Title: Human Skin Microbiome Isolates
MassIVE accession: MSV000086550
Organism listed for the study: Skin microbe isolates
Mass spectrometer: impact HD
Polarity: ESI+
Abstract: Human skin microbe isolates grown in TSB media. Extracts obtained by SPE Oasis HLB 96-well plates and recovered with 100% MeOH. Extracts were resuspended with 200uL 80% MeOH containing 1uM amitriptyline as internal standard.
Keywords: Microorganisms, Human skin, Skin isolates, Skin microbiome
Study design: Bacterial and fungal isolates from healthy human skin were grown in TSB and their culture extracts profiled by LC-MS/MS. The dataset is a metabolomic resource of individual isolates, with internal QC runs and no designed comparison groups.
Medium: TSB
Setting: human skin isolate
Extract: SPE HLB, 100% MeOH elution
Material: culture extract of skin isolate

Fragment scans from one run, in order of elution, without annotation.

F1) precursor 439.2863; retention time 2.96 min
major [over 20%]: 70.0306; 183.1291; 211.1263; 229.1385; 326.1973. minor [up to 20%]: 86.0645; 98.0299; 126.0286; 230.1418; 327.2006.

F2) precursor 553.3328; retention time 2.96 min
major [over 20%]: 200.1208; 229.1385; 326.1972; 327.2001. minor [up to 20%]: 70.0305; 155.0949; 183.0927; 195.0940; 228.1177; 230.1416.

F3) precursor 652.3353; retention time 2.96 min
major [over 20%]: 136.0508; 183.1288; 211.1264; 279.1209; 427.2493. minor [up to 20%]: 70.0305; 233.1127; 261.1090; 280.1245; 652.3334.

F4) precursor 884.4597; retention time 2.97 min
major [over 20%]: 516.2835; 710.3563; 884.4592. minor [up to 20%]: 171.0551; 189.0672; 229.0850; 244.1144; 342.1753; 597.2687; 711.3610.

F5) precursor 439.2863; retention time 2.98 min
major [over 20%]: 70.0307; 183.1291; 211.1264; 229.1385. minor [up to 20%]: 86.0646; 116.0431; 184.1325; 212.1295; 230.1417; 326.1974.

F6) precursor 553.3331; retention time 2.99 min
major [over 20%]: 200.1206; 229.1386; 326.1972; 327.2002. minor [up to 20%]: 70.0305; 86.0645; 183.1292; 211.1269; 228.1172; 230.1416.

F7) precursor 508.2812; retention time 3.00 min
major [over 20%]: 136.0507; 229.1384. minor [up to 20%]: 70.0306; 183.1290; 217.1164; 226.1382; 230.1417; 244.1503; 249.1452; 337.2138.

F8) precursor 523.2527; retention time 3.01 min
major [over 20%]: 70.0305; 116.0431; 120.0536; 136.0506; 217.1162; 233.1123; 245.1133; 261.1093; 263.1250. minor [up to 20%]: 408.1851.

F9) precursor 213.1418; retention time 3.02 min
major [over 20%]: 72.0467; 86.0645; 114.0636; 140.1189; 168.1172. minor [up to 20%]: 84.0489; 100.0458; 113.0064; 185.1451; 213.1423.

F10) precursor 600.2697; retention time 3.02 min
major [over 20%]: 70.0306; 86.0643; 129.0766; 183.1290; 197.1100; 209.0747; 211.1259; 263.1256; 338.1257; 489.2670.

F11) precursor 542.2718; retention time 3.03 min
major [over 20%]: 70.0306; 136.0506; 169.1119; 206.0994; 217.1167; 263.1254. minor [up to 20%]: 197.1098; 226.1384; 264.1284; 314.1967.

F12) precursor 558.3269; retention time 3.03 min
major [over 20%]: 263.1252; 360.1832; 361.1864. minor [up to 20%]: 70.0305; 126.0286; 171.1278; 195.0938; 199.1250; 264.1285; 362.1895.

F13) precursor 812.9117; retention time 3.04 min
major [over 20%]: 263.1255; 812.9108. minor [up to 20%]: 166.0650; 264.1281; 326.1611; 405.1740; 588.3031; 649.3021; 681.8431; 682.3444.

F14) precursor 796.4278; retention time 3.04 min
major [over 20%]: 183.1289; 211.1268; 244.1143; 292.1172; 293.1017; 310.1290; 339.1937; 520.2743; 521.2788; 737.3994.

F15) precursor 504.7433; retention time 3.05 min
major [over 20%]: 120.0537; 129.0762; 136.0507; 155.0588; 167.0595; 185.0717; 211.0906; 217.1167; 226.1385; 229.1379.

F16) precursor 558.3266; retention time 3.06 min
major [over 20%]: 263.1254; 360.1833; 361.1862. minor [up to 20%]: 70.0307; 126.0286; 136.0506; 171.1277; 195.0937; 199.1253; 264.1286.

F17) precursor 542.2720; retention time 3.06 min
major [over 20%]: 70.0306; 169.1120; 263.1252. minor [up to 20%]: 129.0763; 136.0505; 197.1097; 206.0996; 217.1168; 226.1384; 264.1283.

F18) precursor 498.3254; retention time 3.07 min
major [over 20%]: 127.0602; 155.0587; 268.1520. minor [up to 20%]: 70.0306; 86.0647; 136.0508; 156.0618; 183.1294; 229.1376; 240.1555.

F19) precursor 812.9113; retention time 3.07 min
major [over 20%]: 263.1252; 641.3888; 812.9108. minor [up to 20%]: 166.0646; 244.1145; 264.1281; 312.1803; 330.1918; 341.1729; 482.2939.

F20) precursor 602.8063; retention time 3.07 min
major [over 20%]: 136.0504; 159.0900; 183.1292; 187.0880; 217.1162; 226.1380; 244.1495; 245.1133; 337.2130; 365.2098.

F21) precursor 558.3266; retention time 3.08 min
major [over 20%]: 206.0993; 263.1251; 360.1830; 361.1866. minor [up to 20%]: 70.0305; 126.0286; 171.1278; 195.0934; 229.1388; 264.1282.

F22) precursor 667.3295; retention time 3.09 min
major [over 20%]: 116.0432; 167.0600; 185.0722; 217.1163; 226.1386; 227.0862; 233.0793; 245.1121; 261.0763; 537.2848.

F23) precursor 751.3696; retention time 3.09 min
major [over 20%]: 166.0641; 197.1094; 233.1126; 261.1096; 263.1249; 326.1609; 360.1833; 489.2313; 490.2337; 751.3687.

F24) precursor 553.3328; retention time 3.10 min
major [over 20%]: 200.1206; 229.1385; 263.1251; 326.1971; 327.1996; 360.1832. minor [up to 20%]: 70.0304; 183.1291; 195.0932; 230.1418.

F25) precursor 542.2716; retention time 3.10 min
major [over 20%]: 70.0306; 129.0765; 136.0512; 169.1117; 172.0759; 183.1281; 200.1199; 215.1212; 226.1378; 263.1249.

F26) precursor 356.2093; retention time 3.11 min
major [over 20%]: 84.0124; 86.0647; 129.0398; 132.0766; 197.1096. minor [up to 20%]: 87.0673; 120.0530; 130.0422; 169.1124; 198.1130.

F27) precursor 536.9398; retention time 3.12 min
major [over 20%]: 129.0762; 169.1122; 226.1384; 263.1251. minor [up to 20%]: 70.0306; 84.0485; 120.0539; 136.0508; 264.1280; 389.1790.

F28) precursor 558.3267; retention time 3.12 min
major [over 20%]: 206.0994; 229.1380; 263.1251; 360.1833; 361.1864. minor [up to 20%]: 70.0307; 120.0538; 207.1032; 264.1281; 305.1739.

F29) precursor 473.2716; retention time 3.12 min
major [over 20%]: 70.0307; 120.0533; 183.1286; 217.1162; 229.1387; 245.1129; 263.1251; 360.1831; 376.2144; 473.2691.

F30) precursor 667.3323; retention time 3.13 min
major [over 20%]: 120.0531; 183.1289; 211.1266; 217.1162; 226.1020; 227.0878; 244.1142; 245.1120; 263.1251; 343.1894.
